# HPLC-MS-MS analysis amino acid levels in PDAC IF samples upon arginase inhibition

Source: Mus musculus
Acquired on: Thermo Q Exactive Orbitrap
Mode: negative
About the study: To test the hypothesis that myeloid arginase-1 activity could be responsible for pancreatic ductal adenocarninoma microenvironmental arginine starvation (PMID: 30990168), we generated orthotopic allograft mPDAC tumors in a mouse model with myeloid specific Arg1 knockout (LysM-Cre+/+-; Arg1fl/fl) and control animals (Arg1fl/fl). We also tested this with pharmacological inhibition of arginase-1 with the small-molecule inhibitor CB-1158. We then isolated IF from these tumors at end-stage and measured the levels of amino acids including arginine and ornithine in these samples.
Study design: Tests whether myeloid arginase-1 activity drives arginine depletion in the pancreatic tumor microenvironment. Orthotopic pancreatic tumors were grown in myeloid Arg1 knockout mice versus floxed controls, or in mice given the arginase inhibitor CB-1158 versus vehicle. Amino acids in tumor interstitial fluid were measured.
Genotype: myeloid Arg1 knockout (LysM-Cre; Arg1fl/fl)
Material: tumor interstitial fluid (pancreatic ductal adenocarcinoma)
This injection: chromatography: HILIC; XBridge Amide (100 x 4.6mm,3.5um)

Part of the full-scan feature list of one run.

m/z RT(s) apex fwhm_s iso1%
162.0701 543 7.5e5 9 -
431.1409 543 6.0e5 6 -
168.0779 543 5.1e5 7 -
227.0593 543 5.1e5 6 -
162.0764 543 3.1e5 7 -
142.9987 543 2.0e5 9 -
450.1589 543 2.0e5 7 -
107.0390 543 2.0e5 10 -
379.0829 543 1.9e5 7 -
155.0593 543 1.8e5 9 -
269.0878 543 1.7e5 6 -
397.1737 543 1.5e5 10 -
130.0623 543 1.3e5 7 -
253.0375 543 1.3e5 12 -
137.0358 543 1.2e5 17 -
473.1628 543 1.2e5 6 -
487.1780 543 1.0e5 9 -
118.0803 543 9.1e4 7 -
263.0662 543 8.3e4 9 -
278.0514 543 7.8e4 6 -
148.0617 543 7.8e4 19 -
110.0465 543 7.5e4 7 -
227.1035 543 7.2e4 17 -
156.8952 543 7.0e4 13 -
253.0929 543 6.4e4 29 -
138.1037 543 6.4e4 9 -
175.0735 543 5.9e4 12 -
172.9578 543 5.6e4 14 -
157.0505 543 5.0e4 17 -
154.1138 543 5.0e4 6 -
173.0957 543 4.9e4 16 -
238.0930 543 4.5e4 10 -
222.1347 543 4.4e4 13 -
230.0069 543 3.3e4 10 -
446.1520 544 4.0e5 6 -
261.1081 544 1.9e5 14 -
247.0337 544 1.8e5 6 -
322.1038 544 1.7e5 9 -
232.0229 544 1.4e5 6 -
160.9114 544 1.3e5 17 -
